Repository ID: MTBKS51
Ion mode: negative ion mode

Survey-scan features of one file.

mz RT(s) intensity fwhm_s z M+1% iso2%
469.768 617 5.1e0 3 - - -
531.294 618 2.8e1 4 - - -
352.853 619 1.0e1 7 - - -
112.986 619 1.1e1 5 - - -
114.937 620 2.0e1 22 - - -
287.785 620 1.2e1 4 - - -
186.890 620 5.1e0 6 - - -
272.798 620 1.7e1 4 - - -
183.024 621 1.3e1 4 - - -
127.872 621 6.1e0 6 - - -
117.928 621 3.9e1 5 - - -
676.373 621 2.2e1 7 - - -
199.858 621 1.9e1 3 - - -
187.854 621 1.2e1 5 - - -
198.869 621 1.1e1 5 - - -
206.976 622 2.2e1 6 - - -
200.858 622 1.7e1 4 - - -
118.928 622 1.4e1 6 - - -
722.373 623 1.3e1 3 - - -
198.872 623 1.1e1 5 - - -
103.922 623 2.2e1 3 - - -
457.802 623 6.1e0 3 - - -
137.014 624 4.3e1 13 - - -
173.874 624 2.2e1 12 - - -
134.897 624 1.7e1 8 - - -
128.935 624 8.1e0 4 - - -
457.802 624 6.1e0 3 - - -
156.887 624 5.1e0 6 - - -
127.869 625 8.1e0 4 - - -
144.928 625 3.8e1 21 - - -
118.999 626 7.5e0 4 - - -
169.878 626 5.1e0 4 - - -
104.929 627 5.2e0 9 - - -
155.867 627 5.1e0 8 - - -
146.941 628 2.4e1 15 - - -
676.370 628 2.3e1 4 - - -
722.361 628 2.1e1 5 - - -
187.854 628 1.5e1 4 - - -
198.865 628 8.1e0 7 - - -
265.826 628 5.1e0 6 - - -
